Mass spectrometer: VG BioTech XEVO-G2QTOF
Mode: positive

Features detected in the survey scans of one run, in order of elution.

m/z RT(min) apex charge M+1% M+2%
543.175 5.16 4.5e2 - - -
625.161 5.16 7.5e2 - - -
623.159 5.16 5.3e2 - - -
254.153 5.16 4.7e2 - - -
1134.321 5.17 5.5e2 - - -
624.149 5.17 4.7e2 - - -
623.136 5.17 8.7e2 - - -
627.285 5.17 4.2e2 - - -
623.144 5.17 1.1e3 - - -
543.188 5.17 4.6e2 - - -
545.185 5.17 4.3e2 - - -
538.218 5.18 5.1e2 - - -
512.198 5.18 4.3e2 - - -
650.192 5.18 7.3e2 - - -
1117.307 5.18 6.3e2 - - -
1256.390 5.18 4.8e2 - - -
663.121 5.18 9.0e2 - - -
818.273 5.18 6.7e2 - - -
537.217 5.18 1.0e3 - - -
1116.340 5.18 9.0e2 - - -
158.962 5.18 5.8e2 - - -
818.288 5.18 8.4e2 - - -
1119.345 5.19 5.0e2 - - -
819.280 5.19 5.1e2 - - -
609.138 5.19 1.2e3 - - -
623.147 5.20 1.3e3 1 30 -
705.343 5.20 9.5e2 - - -
705.367 5.20 6.3e2 - - -
818.264 5.20 4.2e2 - - -
525.180 5.22 1.0e3 - - -
1213.300 5.22 4.9e2 1 59 -
457.297 5.23 1.2e3 - - -
1133.333 5.23 9.3e2 - - -
421.273 5.23 8.0e2 - - -
670.221 5.23 7.3e2 1 44 -
473.161 5.23 6.3e2 1 43 -
526.177 5.23 4.8e2 - - -
761.268 5.23 1.3e3 - - -
1019.355 5.23 1.3e3 - - -
554.242 5.23 7.1e2 - - -
1134.362 5.23 4.4e2 - - -
663.119 5.23 7.7e2 1 41 -
1134.344 5.23 4.7e2 - - -
646.268 5.23 4.5e2 - - -
690.212 5.24 9.5e2 - - -
642.202 5.24 7.9e2 - - -
529.201 5.24 1.2e3 - - -
670.213 5.24 6.0e2 - - -
632.211 5.24 4.9e2 - - -
1133.345 5.24 4.7e2 - - -
530.217 5.25 5.6e2 - - -
611.152 5.25 5.5e2 - - -
595.176 5.25 5.1e2 - - -
513.206 5.25 4.5e2 - - -
762.250 5.25 8.7e2 - - -
465.200 5.25 8.1e2 - - -
627.175 5.25 9.0e2 - - -
1118.346 5.25 7.7e2 1 61 -
724.385 5.25 5.7e2 - - -
627.192 5.25 5.3e2 1 44 -
484.212 5.25 4.4e2 - - -
527.195 5.25 9.8e2 1 34 -
595.188 5.26 8.2e2 - - -
637.336 5.26 5.8e2 - - -
1117.339 5.26 1.3e3 - - -
530.213 5.26 4.9e2 - - -
763.265 5.26 6.7e2 1 24 -
513.198 5.27 5.7e2 - - -
495.196 5.27 5.3e2 - - -
637.327 5.27 6.2e2 - - -
612.174 5.27 4.8e2 - - -
573.153 5.27 7.4e2 - - -
1118.354 5.27 5.2e2 - - -
1120.374 5.27 4.9e2 - - -
467.208 5.28 4.7e2 - - -
530.223 5.28 5.1e2 - - -
1117.357 5.28 7.0e2 - - -
1218.312 5.28 5.0e2 - - -
642.178 5.28 4.8e2 - - -
1217.288 5.28 4.2e2 - - -
475.178 5.28 7.2e2 - - -
495.190 5.28 7.2e2 - - -
1117.325 5.28 4.2e2 - - -
466.196 5.28 1.1e3 - - -
573.145 5.28 8.8e2 1 38 -
818.302 5.28 4.4e2 1 75 -
1218.331 5.29 9.3e2 1 43 -
1120.350 5.29 6.8e2 - - -
1140.368 5.29 7.6e2 - - -
467.170 5.29 6.3e2 - - -
632.184 5.29 4.8e2 - - -
449.205 5.29 5.8e2 - - -
475.177 5.29 7.7e2 - - -
818.284 5.30 1.1e3 1 32 -
1120.365 5.30 7.2e2 - - -
749.143 5.30 4.8e2 - - -
491.163 5.30 6.7e2 - - -
1219.311 5.30 5.1e2 - - -
723.340 5.30 4.6e2 - - -
1039.388 5.30 4.3e2 - - -
529.203 5.30 1.3e3 - - -
616.297 5.30 5.2e2 1 38 -
1217.317 5.30 1.3e3 - - -
1140.375 5.30 5.9e2 - - -
818.275 5.31 6.4e2 - - -
1022.382 5.31 6.5e2 - - -
747.138 5.31 5.7e2 - - -
607.137 5.31 7.2e2 - - -
363.110 5.32 1.3e3 - - -
533.260 5.32 8.0e2 - - -
529.209 5.32 6.9e2 - - -
747.155 5.32 4.7e2 - - -
1120.374 5.32 6.5e2 1 52 -
1138.398 5.32 5.8e2 - - -
491.182 5.32 8.0e2 1 42 -
307.171 5.32 4.9e2 - - -
221.156 5.32 4.4e2 - - -
1021.409 5.33 7.0e2 - - -
583.219 5.33 5.7e2 - - -
719.318 5.33 5.6e2 - - -
467.202 5.33 5.2e2 - - -
364.113 5.33 4.4e2 - - -
454.269 5.33 1.3e3 - - -
1021.390 5.33 1.1e3 1 73 -
239.165 5.33 4.8e2 - - -
651.195 5.33 1.0e3 - - -
1119.362 5.33 1.1e3 - - -
631.260 5.33 6.2e2 - - -
466.204 5.33 4.2e2 - - -
644.196 5.34 5.4e2 - - -
701.317 5.34 4.9e2 - - -
552.242 5.34 1.1e3 - - -
1138.370 5.34 8.0e2 1 48 -
471.278 5.34 5.4e2 - - -
613.274 5.34 4.6e2 1 57 -
720.331 5.34 4.3e2 - - -
611.165 5.34 1.1e3 1 24 -
431.221 5.34 5.2e2 - - -
158.966 5.34 4.9e2 - - -
202.120 5.34 4.6e2 - - -
513.205 5.34 1.2e3 - - -
1021.375 5.34 8.3e2 - - -
612.279 5.34 5.1e2 - - -
221.153 5.34 4.7e2 - - -
632.293 5.34 4.6e2 - - -
428.193 5.34 5.0e2 - - -
484.205 5.35 1.2e3 - - -
612.257 5.35 9.5e2 1 28 -
673.228 5.35 8.6e2 - - -
435.253 5.35 7.6e2 - - -
307.170 5.35 5.6e2 - - -
611.181 5.35 7.4e2 - - -
632.281 5.35 6.2e2 - - -
311.241 5.35 4.7e2 - - -
629.259 5.35 8.4e2 - - -
644.214 5.35 5.0e2 - - -
311.236 5.35 4.5e2 - - -
465.187 5.35 1.2e3 - - -
719.327 5.35 1.0e3 - - -
125.061 5.35 5.4e2 - - -
644.201 5.35 4.9e2 - - -
707.365 5.36 8.7e2 1 41 -
454.279 5.36 7.4e2 - - -
719.312 5.36 7.4e2 - - -
255.210 5.36 5.0e2 - - -
726.377 5.36 1.1e3 - - -
465.233 5.36 6.9e2 - - -
435.258 5.36 9.2e2 - - -
495.197 5.36 6.0e2 - - -
513.190 5.36 4.9e2 - - -
689.353 5.36 4.5e2 1 43 -
629.274 5.36 5.3e2 - - -
459.314 5.36 7.4e2 1 23 -
607.155 5.36 5.2e2 - - -
761.260 5.37 7.8e2 1 46 -
442.303 5.37 6.5e2 - - -
424.288 5.37 4.3e2 - - -
405.270 5.37 4.2e2 - - -
459.307 5.37 6.9e2 - - -
719.338 5.37 5.1e2 - - -
650.174 5.38 7.7e2 1 25 -
503.207 5.38 5.1e2 - - -
707.376 5.38 4.6e2 - - -
423.291 5.38 1.0e3 - - -
629.289 5.38 4.2e2 - - -
471.274 5.38 7.5e2 - - -
593.149 5.38 6.7e2 - - -
595.178 5.38 4.7e2 - - -
111.021 5.38 8.0e2 - - -
628.252 5.39 1.1e3 - - -
673.216 5.39 4.4e2 - - -
158.962 5.39 8.3e2 - - -
169.087 5.40 5.3e2 - - -
650.198 5.40 5.3e2 - - -
112.018 5.40 4.7e2 - - -
579.191 5.40 1.2e3 - - -
691.229 5.40 9.5e2 1 46 -
628.259 5.40 8.4e2 - - -
721.353 5.40 4.8e2 1 40 -
513.211 5.41 5.7e2 - - -
